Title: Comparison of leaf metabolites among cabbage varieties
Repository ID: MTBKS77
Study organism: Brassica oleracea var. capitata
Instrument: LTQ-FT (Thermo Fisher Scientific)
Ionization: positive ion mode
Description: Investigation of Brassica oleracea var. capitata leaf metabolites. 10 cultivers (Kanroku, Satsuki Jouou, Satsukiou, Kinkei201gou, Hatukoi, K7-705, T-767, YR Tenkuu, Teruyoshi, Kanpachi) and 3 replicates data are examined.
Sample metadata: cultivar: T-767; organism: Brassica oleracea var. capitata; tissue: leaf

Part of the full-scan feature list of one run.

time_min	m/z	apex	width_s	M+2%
53.00	1065.608	8.9e3	15	-
53.03	778.511	1.3e4	15	-
53.06	1140.570	9.7e3	22	-
53.06	800.495	9.2e3	13	-
53.06	851.253	9.0e3	10	-
53.09	555.175	1.6e4	27	-
53.09	1124.795	1.3e4	22	-
53.09	378.018	1.2e4	40	-
53.09	866.461	1.1e4	15	-
53.09	1061.683	1.1e4	14	-
53.11	1000.287	1.4e4	101	-
53.14	1218.777	2.3e4	49	-
53.14	1065.565	7.9e3	14	-
53.17	1124.757	3.4e4	249	-
53.17	382.029	3.3e4	92	-
53.17	716.230	1.1e4	17	-
53.17	1073.311	1.0e4	15	-
53.20	770.578	2.0e4	32	-
53.20	1043.655	1.8e4	10	-
53.20	1028.515	1.4e4	14	-
53.20	1311.379	9.3e3	14	-
53.23	727.348	2.1e4	14	-
53.23	924.271	1.6e4	48	-
53.23	1142.661	1.5e4	54	-
53.23	1037.425	1.4e4	9	-
53.23	556.173	9.7e3	38	-
53.26	1372.388	9.6e3	12	-
53.29	1121.734	1.2e4	27	-
53.29	1101.615	7.3e3	25	-
53.31	1123.508	1.3e4	51	-
53.34	1310.382	1.4e4	25	-
53.37	1124.797	1.4e4	18	-
53.37	494.120	9.5e3	8	-
53.37	235.216	5.0e3	15	-
53.39	181.095	1.5e4	35	-
53.42	810.939	1.4e4	49	-
53.42	377.046	1.4e4	15	-
53.42	1020.457	9.0e3	11	-
53.42	1139.728	6.5e3	10	-
53.42	1123.873	6.1e3	11	-
53.45	430.371	3.2e4	50	-
53.45	541.282	1.3e4	22	-
53.48	376.021	2.1e4	10	-
53.48	810.340	1.0e4	13	-
53.48	609.314	6.7e3	16	-
53.50	1060.682	2.3e4	20	-
53.50	379.045	1.3e4	13	-
53.50	728.333	1.1e4	77	-
53.50	926.272	8.3e3	10	-
53.53	726.391	3.5e4	342	-
53.53	257.147	2.7e4	34	-
53.53	1072.309	9.3e3	15	-
53.53	495.097	5.5e3	8	-
53.56	584.473	1.4e4	29	-
53.59	609.238	1.6e4	54	-
53.59	630.191	1.4e4	50	-
53.59	376.051	1.3e4	13	-
53.59	727.303	1.1e4	23	-
53.59	1123.461	6.5e3	10	-
53.61	1124.511	7.9e3	13	-
53.64	801.549	1.6e4	26	-
53.64	1309.381	1.3e4	66	-
53.64	821.407	1.1e4	10	-
53.64	1120.656	5.4e3	18	-
53.67	359.751	1.2e4	13	-
53.67	1043.655	1.0e4	33	-
53.67	1121.675	6.8e3	6	-
53.67	726.422	6.1e3	18	-
53.69	1123.792	1.8e4	23	-
53.69	796.594	1.8e4	35	-
53.69	540.447	1.5e4	10	-
53.69	1148.328	9.5e3	21	-
53.69	777.233	7.3e3	32	-
53.69	1384.401	7.2e3	21	-
53.72	726.299	3.0e4	36	-
53.72	829.508	1.9e4	16	-
53.72	1125.542	9.3e3	27	-
53.72	1101.632	6.1e3	18	-
53.74	309.998	3.2e4	23	-
53.74	235.186	1.3e4	32	-
53.74	641.271	1.2e4	63	-
53.74	1220.344	1.1e4	55	-
53.74	1126.605	9.3e3	14	-
53.74	1146.329	9.2e3	10	-
53.74	811.441	6.8e3	8	-
53.74	1373.382	6.0e3	16	-
53.77	235.167	1.4e4	17	-
53.77	352.259	1.2e4	51	-
53.77	269.814	1.1e4	13	-
53.77	1124.797	1.1e4	8	-
53.77	628.169	5.3e3	10	-
53.80	539.629	1.3e4	11	-
53.80	1223.344	1.1e4	29	-
53.80	493.101	7.9e3	13	-
53.82	309.997	2.4e4	10	-
53.82	1298.365	1.2e4	13	-
53.82	235.161	9.2e3	77	-
53.82	1122.643	8.0e3	21	-
53.85	257.147	1.9e4	19	-
53.85	727.395	1.5e4	70	-
53.88	925.273	1.9e4	29	-
53.88	1084.692	1.1e4	22	-
53.91	1107.703	1.0e4	27	-
53.93	1318.292	7.9e3	8	-
53.96	1140.577	1.1e4	43	-
53.98	729.369	1.3e4	38	-
53.98	1383.399	9.7e3	62	-
53.98	1126.617	9.4e3	29	-
53.98	742.353	6.6e3	14	-
53.98	727.301	5.1e3	8	-
54.01	376.021	1.5e4	13	-
54.01	236.168	1.1e4	60	-
54.01	609.238	9.6e3	34	-
54.01	1124.797	8.8e3	26	-
54.04	309.997	2.7e4	8	-
54.06	641.271	1.3e4	36	-
54.06	1372.378	1.1e4	46	-
54.06	378.049	8.2e3	11	-
54.09	539.632	1.7e4	35	-
54.09	1221.346	1.4e4	48	-
54.09	1142.660	1.3e4	57	-
54.09	1310.379	9.9e3	16	-
54.09	235.194	8.7e3	14	-
54.12	1035.428	1.7e4	29	-
54.12	311.995	1.3e4	88	-
54.12	271.188	1.3e4	35	-
54.12	359.752	1.0e4	10	-
54.14	308.000	3.2e4	6	-
54.14	266.232	1.6e4	14	-
54.14	470.357	1.2e4	44	-
54.17	257.147	1.8e4	11	-
54.17	1101.614	9.4e3	19	-
54.17	1140.585	8.1e3	10	-
54.20	703.212	1.0e4	11	-
54.20	1391.313	9.1e3	13	-
54.20	726.287	6.2e3	18	-
54.25	1368.383	1.9e4	104	-
54.25	1222.346	1.7e4	24	-
54.25	376.021	1.2e4	18	-
54.28	309.997	3.1e4	18	-
54.28	540.447	1.3e4	31	-
54.28	851.252	1.2e4	48	-
54.28	811.902	9.5e3	34	-
54.31	308.000	3.1e4	10	-
54.31	728.383	7.9e3	15	-
54.31	1139.723	5.6e3	11	-
54.33	1036.430	9.9e3	22	-
54.36	493.117	2.2e4	43	-
54.36	924.271	1.4e4	36	-
54.36	818.915	1.2e4	22	-
54.36	379.045	1.2e4	16	-
54.39	1121.640	1.6e4	29	-
54.39	266.232	1.3e4	20	-
54.39	1139.617	1.2e4	20	-
54.39	378.018	1.1e4	16	-
54.39	497.111	1.0e4	6	-
54.41	282.279	3.5e4	10	-
54.41	716.567	1.4e4	17	-
54.41	1147.329	1.1e4	31	-
54.41	223.584	9.3e3	20	-
54.41	1140.699	7.5e3	12	-
54.41	1074.306	5.7e3	10	-
54.44	772.506	1.3e4	21	-
54.44	612.289	1.1e4	14	-
54.44	1017.496	1.0e4	15	-
54.44	1123.823	7.5e3	12	-
54.47	496.421	1.5e4	41	-
54.47	728.332	8.5e3	19	-
54.50	359.743	1.3e4	10	-
54.53	771.502	2.8e4	21	-
54.53	587.467	1.2e4	10	-
54.53	236.169	1.0e4	10	-
54.53	852.249	8.9e3	33	-
54.56	926.585	3.4e4	16	-
54.56	1358.800	1.1e4	16	-
54.56	610.305	7.1e3	26	-
54.59	266.232	1.4e4	10	-
54.59	931.540	1.4e4	14	-
54.59	1124.796	8.6e3	36	-
54.61	766.532	1.6e4	19	-
54.61	766.509	1.2e4	26	-
54.61	653.572	9.6e3	24	-
54.61	1140.573	9.1e3	46	-
54.61	493.101	6.0e3	16	-
54.64	1084.692	1.1e4	14	-
54.64	1384.397	1.0e4	46	-
54.64	1309.390	8.3e3	14	-
54.64	810.340	5.9e3	12	-
54.67	1100.713	2.2e4	75	-
54.67	999.289	1.8e4	56	-
54.70	1043.655	1.2e4	30	-
54.70	541.282	1.0e4	12	-
54.70	1132.740	9.7e3	22	-
54.70	1126.609	8.6e3	26	-
54.73	257.147	1.5e4	21	-
54.73	777.233	1.2e4	29	-
54.73	236.168	8.4e3	17	-
54.73	726.409	6.0e3	16	-
54.76	727.349	3.2e4	10	-
54.76	376.021	2.2e4	9	-
